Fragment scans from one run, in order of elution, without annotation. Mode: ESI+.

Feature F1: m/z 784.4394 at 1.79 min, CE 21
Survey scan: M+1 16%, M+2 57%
strong (>30%): 784.4389
medium (5-30%): 256.8205 203.0855 432.6940 430.6978 258.8181 490.6516 374.7352 434.6903 550.6067 372.7370 316.7779 314.7796
weak (<5%): 548.6113 668.5211 254.8237 608.5660 82.9448 198.8631 195.2035 196.8647 114.0210 702.0641 202.0680 537.5590 301.0694 184.0737 101.1060 336.3272

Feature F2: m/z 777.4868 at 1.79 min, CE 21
strong (>30%): 724.4849 256.8212
medium (5-30%): 254.8245 374.7355 490.6517 722.4896 430.6958 597.5089 370.7409 432.6935 108.0883 512.8970 156.9076 459.9779 434.6927 349.3307

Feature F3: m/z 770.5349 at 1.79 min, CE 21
strong (>30%): 664.5281
medium (5-30%): 546.6141 662.5320 548.6083 430.6956 201.0692 488.6555 177.8723 357.4141 425.8176 218.1450 280.1989

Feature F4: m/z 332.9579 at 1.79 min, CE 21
strong (>30%): 291.0017 276.9861 332.9578
medium (5-30%): 309.0119 275.0060 272.9922 305.0172
weak (<5%): 294.9966 260.9911 246.9759 303.0384 318.9431 164.1582 258.9743 145.9609 62.9728 200.2359

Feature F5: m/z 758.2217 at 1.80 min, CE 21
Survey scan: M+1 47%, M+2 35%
strong (>30%): 758.2217 299.0616
medium (5-30%): 359.0291 429.0896 503.1071 281.0507 415.0367 355.0700 239.0954 167.0557 221.0845
weak (<5%): 341.0182 149.0449 295.1042 225.0435 724.8299 91.0573 475.0073 257.1403 201.8213 90.0144 116.9883 641.3264 285.7428 312.1543 85.9545 100.0307 240.9230

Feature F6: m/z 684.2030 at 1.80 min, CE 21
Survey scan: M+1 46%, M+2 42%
strong (>30%): 684.2022 429.0887 359.0284
medium (5-30%): 355.0706 341.0181 221.0844 299.0631 281.0498 73.0469 149.0452
weak (<5%): 624.8823 96.9217 126.0652 541.8461 239.0939 554.5557 321.7892 122.1516

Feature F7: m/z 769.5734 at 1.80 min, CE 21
strong (>30%): 203.0855 608.5671 664.5298 610.5648
medium (5-30%): 662.5372 707.8752 612.3858 379.2070 514.0422 243.0103 508.0780 199.1192 603.4929 404.9875

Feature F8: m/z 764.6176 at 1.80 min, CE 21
strong (>30%): 550.6073 548.6068 580.3210 432.6963 461.2262 247.8521 350.3366 92.9742 94.0446 473.1608 104.1370

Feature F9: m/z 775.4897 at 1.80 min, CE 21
strong (>30%): 722.4869
medium (5-30%): 488.6549 254.8234 430.7002 720.4871 306.8418 606.5632 154.0249 490.9159 316.2850 579.4125 331.9308

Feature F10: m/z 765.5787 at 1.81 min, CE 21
strong (>30%): 606.5700 604.5751
medium (5-30%): 237.1945 118.0905 322.8446 148.8960 154.1763 129.8387

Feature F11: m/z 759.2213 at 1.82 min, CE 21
strong (>30%): 759.2220
medium (5-30%): 299.0612 416.0368 359.0296 281.0511 149.0448 430.0887 355.0704 356.0693 504.1076 360.0289 221.0845 300.0626 415.0370
weak (<5%): 341.0174 282.0515 342.0182 429.0870 624.9111 503.1068 508.6099 125.8643 108.0028 227.9395

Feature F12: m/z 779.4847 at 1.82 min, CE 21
strong (>30%): 726.4795 256.8209 430.6971 374.7343 490.6524 724.4830 432.6912
medium (5-30%): 608.5665 258.8180 196.8651 243.9106 254.8240 372.7375 448.7271 347.0333 106.0686 487.6592 306.0039 304.7122 525.7404

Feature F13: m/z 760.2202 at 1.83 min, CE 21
strong (>30%): 760.2210
medium (5-30%): 299.0620 359.0287 300.0625 429.0887 281.0511
weak (<5%): 548.6087 225.0440 301.0602 415.0373 184.0731 355.0714 239.0951 546.6135 417.0376 283.0508 357.0671 149.0451 223.2125 430.6982 191.8761 134.8430

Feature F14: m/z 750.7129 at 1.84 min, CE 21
strong (>30%): 203.0851
medium (5-30%): 656.3426 586.3817 605.9405 289.8886 209.0021 427.7242 316.7881 353.1735 311.0067 86.9730 310.2896

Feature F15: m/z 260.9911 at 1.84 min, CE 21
strong (>30%): 82.9449 202.0657 202.0680

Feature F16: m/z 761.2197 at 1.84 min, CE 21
strong (>30%): 761.2218
medium (5-30%): 546.6132 548.6141 361.0255 299.0616 412.7587 149.0446 736.6484 232.8648

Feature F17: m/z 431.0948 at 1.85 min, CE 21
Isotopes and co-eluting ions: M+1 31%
strong (>30%): 203.0858 275.1025 80.9478 274.0971
medium (5-30%): 198.8616 256.8208 273.0905 82.9448 50.9178 336.3461

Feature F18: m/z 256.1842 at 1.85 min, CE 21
strong (>30%): 256.1841 80.9479
medium (5-30%): 82.9448 194.0093 198.8621 138.9066 140.9034
weak (<5%): 196.8655 229.8645 88.0754 78.0497 60.8995 155.1012

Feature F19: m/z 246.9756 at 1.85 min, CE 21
strong (>30%): 233.0317 203.0857
medium (5-30%): 211.1303 123.0805 67.8810 91.0952

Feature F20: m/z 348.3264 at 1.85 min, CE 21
strong (>30%): 348.3263 292.0021 306.0181
medium (5-30%): 292.9990 307.0145 291.0016 305.0177
weak (<5%): 261.9915 273.9917 106.9332 83.0108 276.0066 288.0062 227.2790 242.1742 160.0145

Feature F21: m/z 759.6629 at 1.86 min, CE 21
strong (>30%): 299.0617 281.0509 300.0622 504.1078 416.0367 359.0288 149.0450 429.0891 415.0373
medium (5-30%): 355.0710 430.0901 282.0504 503.1062 341.0172 225.0427 342.0188 221.0845 167.0557 301.0604 431.0858 356.0703 417.0357 267.3237 254.8261 488.1517 590.9273 367.1320 361.0273 168.1805 222.0858

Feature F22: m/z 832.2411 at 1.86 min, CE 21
strong (>30%): 832.2401 355.0698
medium (5-30%): 203.0851 299.0623 221.0845 281.0512 239.0949 429.0885 415.0372 341.0182 359.0298 149.0449 116.8608
weak (<5%): 139.9240 737.4935 176.9388 104.8616

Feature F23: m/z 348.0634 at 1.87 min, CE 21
strong (>30%): 348.0656 306.0181 292.0024 291.0015
medium (5-30%): 305.0172 261.9915 273.9908 288.0068 310.0121 188.8559 324.0266 237.9928 212.2501

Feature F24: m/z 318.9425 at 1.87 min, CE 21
strong (>30%): 305.0173 275.0067
medium (5-30%): 318.9424 276.9867 256.9957 287.0070
weak (<5%): 291.0011 272.9913

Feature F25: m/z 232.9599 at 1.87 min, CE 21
strong (>30%): 219.0155
medium (5-30%): 201.0058 203.0218 215.0215 189.0061 171.0248 89.9312 165.2051 70.9218

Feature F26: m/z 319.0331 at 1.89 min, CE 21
strong (>30%): 306.0180 276.0075
medium (5-30%): 305.0186 202.0654 288.0076 292.0023 319.0320 277.9866 126.8672
weak (<5%): 272.3057 60.8925 52.0335 288.0683

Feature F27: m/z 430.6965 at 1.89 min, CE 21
strong (>30%): 274.0987
medium (5-30%): 80.9478 181.0650 273.0903 196.8652 98.9841 257.0961 342.0207 314.7791 336.9581 198.8611 360.0275 312.8857 315.0421
weak (<5%): 96.0394 183.1891 207.2318 390.0364

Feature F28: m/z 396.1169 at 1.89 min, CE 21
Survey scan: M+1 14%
strong (>30%): 86.2859 69.5882 366.0083 160.1135 86.1347 100.1462 67.2700 72.7167

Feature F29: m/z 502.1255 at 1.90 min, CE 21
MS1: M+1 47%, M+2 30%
strong (>30%): 59.0492 117.0910 470.8994 204.9526 192.8444 350.9560 98.0621 289.1868

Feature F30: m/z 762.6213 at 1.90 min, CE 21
strong (>30%): 550.6079 546.6152 564.9749 548.6119 193.0036 155.9889 402.2031

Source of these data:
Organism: Homo sapiens; human cytomegalovirus
Instrument: Thermo Orbitrap Exploris 240
Treatment: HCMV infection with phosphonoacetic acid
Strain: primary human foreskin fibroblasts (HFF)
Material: cultured primary fibroblast cells
Time: 72 hours post infection
Dose: 100 ug/mL
Method: positive mode, reversed phase C18
Title: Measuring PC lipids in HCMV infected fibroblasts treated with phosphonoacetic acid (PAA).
